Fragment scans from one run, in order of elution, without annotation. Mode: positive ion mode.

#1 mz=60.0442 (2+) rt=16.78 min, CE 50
41.7929	2
42.0337	12
43.0177	33
47.2180	3
60.0443	100
63.3749	3
77.3894	2
89.9866	3

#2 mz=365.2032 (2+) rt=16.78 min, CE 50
98.7790	8
115.1836	7
131.0689	8
228.4173	100
324.8507	10
385.7955	9
445.8485	9
666.8444	8

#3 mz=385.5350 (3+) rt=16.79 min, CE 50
121.9371	15
228.4176	100
257.6290	16
352.5081	15

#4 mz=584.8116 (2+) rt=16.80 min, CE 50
151.2073	12
213.6126	13
228.4223	100
395.0164	14
453.1569	14
468.5747	13
549.2972	13
584.8201	19
678.4922	13

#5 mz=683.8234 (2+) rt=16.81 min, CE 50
162.6450	19
171.0777	17
228.4173	100
453.6051	17
921.9664	23
1158.0710	22
1189.6528	23
1314.0229	20

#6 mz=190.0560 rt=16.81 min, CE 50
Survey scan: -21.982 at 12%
46.1243	71
93.8156	72
107.6558	86
166.2112	100

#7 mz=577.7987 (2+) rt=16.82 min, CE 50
127.9412	34
228.4175	100
452.7475	28
506.5652	36
703.2335	31

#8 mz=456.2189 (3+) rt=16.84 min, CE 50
148.0868	9
228.4176	100
461.0693	8
476.2291	9
476.3434	8
481.6150	8
509.3636	9
540.1255	9
845.7487	9

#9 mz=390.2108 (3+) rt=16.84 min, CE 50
129.1019	15
228.4170	100
609.7567	12

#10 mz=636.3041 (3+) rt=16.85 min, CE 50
228.4048	100
228.4281	98
293.9939	79
312.7577	69
1430.9871	84
1720.6603	77

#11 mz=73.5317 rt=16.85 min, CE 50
56.0494	100
56.0576	37
57.0335	62
64.8899	10

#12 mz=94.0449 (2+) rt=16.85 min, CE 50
49.5409	11
62.0237	81
71.0290	100
73.5316	24
82.0138	17
82.5371	25
115.2441	10

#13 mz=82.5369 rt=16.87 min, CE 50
65.5406	91
78.6161	100

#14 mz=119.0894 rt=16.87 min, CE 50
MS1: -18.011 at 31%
58.4402	49
73.0840	100
83.5858	56
91.0542	67

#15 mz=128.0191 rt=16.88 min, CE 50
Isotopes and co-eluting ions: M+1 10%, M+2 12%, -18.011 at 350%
55.0541	22
70.0650	11
82.0650	100
100.0759	14

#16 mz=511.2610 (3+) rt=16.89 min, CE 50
226.6804	33
228.4067	100
558.0790	29

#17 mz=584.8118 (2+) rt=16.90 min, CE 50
228.4083	100
228.4404	23
232.5085	5
584.8118	11
881.0948	6

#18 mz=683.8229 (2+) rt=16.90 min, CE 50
143.1180	43
228.4054	100
264.2379	34
485.7547	44
1125.6294	37
1296.0884	36

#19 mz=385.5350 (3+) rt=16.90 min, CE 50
129.1011	12
137.5419	11
155.4565	11
228.4173	100
857.1878	11
857.8654	12

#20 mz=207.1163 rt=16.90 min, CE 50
64.0888	28
70.0651	62
74.0607	40
110.0714	100
159.9858	28

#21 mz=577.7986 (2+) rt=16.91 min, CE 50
129.1022	21
133.1803	20
138.5684	19
159.9851	21
228.4177	100
473.5439	21
530.6650	20

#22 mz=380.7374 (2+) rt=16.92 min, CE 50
84.0806	45
88.6079	24
95.1931	24
141.3366	25
144.8677	22
160.2094	25
228.4175	100
266.8283	24
322.3193	24
622.5716	27

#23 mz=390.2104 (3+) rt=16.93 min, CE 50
136.6063	7
198.9107	7
228.3920	7
228.4174	100
283.3634	7
424.1142	9

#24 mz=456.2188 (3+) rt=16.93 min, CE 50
161.3136	23
228.4039	100
228.4351	48
281.9881	25

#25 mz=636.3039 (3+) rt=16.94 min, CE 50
228.4170	100
231.0717	13
290.0003	14
676.7084	17
732.1976	15

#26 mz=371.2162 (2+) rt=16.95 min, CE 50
84.0808	92
94.8194	25
110.0716	30
228.3994	55
228.4314	100
229.2665	21
405.2801	19
436.6050	24

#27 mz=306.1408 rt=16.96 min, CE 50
123.0406	51
152.0671	74
169.0950	24
170.1476	15
178.0585	100
180.0617	47
233.1219	20
262.1520	22
280.1618	84

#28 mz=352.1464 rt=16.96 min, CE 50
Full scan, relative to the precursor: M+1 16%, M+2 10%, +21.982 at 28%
59.7133	90
78.6015	86
100.5361	94
178.1177	94
228.4247	100

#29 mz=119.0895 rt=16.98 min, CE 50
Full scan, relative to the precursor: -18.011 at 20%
40.4706	55
43.6472	57
73.0841	100
88.4425	65
117.0136	55

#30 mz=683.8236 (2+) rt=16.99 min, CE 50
143.0810	11
143.1175	10
147.4692	9
167.0910	9
171.0765	12
216.0611	9
228.3983	62
228.4312	100
447.3500	9
517.7427	13
634.8416	9
701.4626	9
1201.4679	10

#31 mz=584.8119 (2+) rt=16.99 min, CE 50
127.0881	44
184.6931	40
228.4308	100
382.7319	42
479.5162	40
584.8104	60
661.7500	42
767.4333	59

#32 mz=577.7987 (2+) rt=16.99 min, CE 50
228.4061	100
228.4381	34
256.0152	8
954.5070	7

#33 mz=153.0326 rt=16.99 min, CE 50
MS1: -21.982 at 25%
99.1142	95
106.4660	91
120.4058	100

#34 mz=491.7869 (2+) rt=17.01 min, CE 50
110.0718	39
147.6127	38
194.9697	32
228.4123	100
290.9533	42
318.4292	36
389.7087	36
524.1658	33

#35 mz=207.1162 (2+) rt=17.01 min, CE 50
50.8031	13
64.7658	13
67.3370	11
79.9878	12
103.6919	14
110.0713	21
221.5453	14
228.4178	100
250.8869	13

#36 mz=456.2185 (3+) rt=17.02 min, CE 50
208.8450	17
228.4222	100
230.2971	19
355.0060	17
439.5688	17
924.0476	17
1146.5841	17
1147.1307	16

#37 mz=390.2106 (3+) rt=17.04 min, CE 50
130.6520	47
212.1211	59
228.4281	100
666.5478	58

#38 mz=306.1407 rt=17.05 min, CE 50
152.0661	33
169.0945	25
178.0587	100
180.0620	13
280.1614	21

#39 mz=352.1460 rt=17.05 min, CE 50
67.9313	100
123.9502	100
142.8795	92
255.8727	98

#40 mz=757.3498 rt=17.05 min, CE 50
104.8376	36
149.4275	38
191.9173	29
199.5008	35
228.4043	100
228.4355	66
234.3627	32
694.5544	38

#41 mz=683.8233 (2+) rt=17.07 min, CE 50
143.0816	19
171.0760	13
176.6802	12
219.0650	12
228.3957	29
228.4277	100
426.3484	12
517.7526	19
675.9780	12
704.6929	14
762.3517	14
772.0833	15
1191.6117	14

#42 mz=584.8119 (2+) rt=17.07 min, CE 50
228.4081	100
283.7150	15
538.7369	16
584.8165	32

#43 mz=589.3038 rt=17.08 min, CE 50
152.0667	51
202.8107	25
262.1496	34
280.1622	100
451.5395	27
525.4329	26

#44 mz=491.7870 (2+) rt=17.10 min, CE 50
110.0714	100
117.8216	35
129.1413	42
173.6890	39
191.3174	41
197.1279	46
228.4011	78
228.4288	61
383.0334	45
411.7676	56
425.7610	55
583.5287	36
737.6155	42

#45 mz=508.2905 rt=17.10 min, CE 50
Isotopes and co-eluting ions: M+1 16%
55.1653	12
60.2502	13
89.2384	14
89.2654	14
120.7055	15
157.7744	13
182.2763	15
185.5813	13
225.1263	25
228.4245	100
244.0910	12
393.7745	17

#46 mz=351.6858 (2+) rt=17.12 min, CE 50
228.3653	49
228.4281	100
614.7744	53
661.5875	46

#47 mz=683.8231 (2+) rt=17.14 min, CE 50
228.3978	58
228.4288	100
239.1781	25
349.1792	22
588.6326	30
675.6994	24
862.8025	27

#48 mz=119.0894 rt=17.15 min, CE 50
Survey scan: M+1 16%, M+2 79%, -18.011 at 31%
47.6331	100
48.7127	92

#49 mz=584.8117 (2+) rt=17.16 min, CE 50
141.0805	51
159.6031	52
228.4101	100
529.4212	57

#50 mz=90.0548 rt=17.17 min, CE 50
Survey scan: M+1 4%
44.0494	100
90.0548	4

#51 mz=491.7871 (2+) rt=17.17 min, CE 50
104.4604	14
110.0714	40
115.5405	13
144.0675	14
177.3594	13
197.1275	13
228.4270	100
355.2224	20
369.2200	22
411.7630	26
780.0623	18

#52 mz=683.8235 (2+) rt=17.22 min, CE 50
147.4708	18
159.4385	19
228.4068	100
228.4382	41
413.2912	19
763.0155	19

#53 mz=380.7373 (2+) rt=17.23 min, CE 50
84.0806	72
84.9361	37
129.1026	45
228.4072	100
228.4717	37
715.2216	41

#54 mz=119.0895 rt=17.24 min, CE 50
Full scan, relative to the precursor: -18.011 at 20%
42.0151	45
60.9189	46
73.0843	100
91.0541	50

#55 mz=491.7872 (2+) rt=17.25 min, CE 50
110.0711	100
176.1193	47
197.1302	66
228.4103	100
369.2191	77
411.7649	76

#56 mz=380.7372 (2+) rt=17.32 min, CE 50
84.0808	51
130.2516	14
140.6514	15
141.0120	15
145.3554	15
179.6064	16
182.6512	17
193.2326	15
228.4077	100
228.4392	32
307.1575	14

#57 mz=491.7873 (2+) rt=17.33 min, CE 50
104.5439	17
110.0709	26
161.8577	23
186.0835	15
228.4232	100
417.4348	17
464.1281	15
689.7720	20

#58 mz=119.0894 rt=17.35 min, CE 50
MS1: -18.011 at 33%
46.4639	67
56.5450	65
73.0842	100
77.1210	65
79.8142	75
95.5151	66
113.5932	65

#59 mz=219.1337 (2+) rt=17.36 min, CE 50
50.5989	15
60.0444	51
68.7462	14
72.0807	33
74.0600	66
84.0809	29
86.0965	44
93.8094	15
97.8656	14
106.7209	13
128.3310	16
132.1016	13
200.7112	14
228.4241	100
232.7183	17
303.7068	15

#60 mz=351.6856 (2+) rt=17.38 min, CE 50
86.9465	13
90.6575	12
98.4694	11
106.0902	13
201.9684	14
206.0937	14
228.4242	100
283.9836	14
319.7573	13
529.0363	15

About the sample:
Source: Escherichia coli
Instrument: Thermo Orbitrap Exploris 240
Time: 0 h
Material: culture supernatant
Strain: clinical isolate
Dose: 4x MIC
Study: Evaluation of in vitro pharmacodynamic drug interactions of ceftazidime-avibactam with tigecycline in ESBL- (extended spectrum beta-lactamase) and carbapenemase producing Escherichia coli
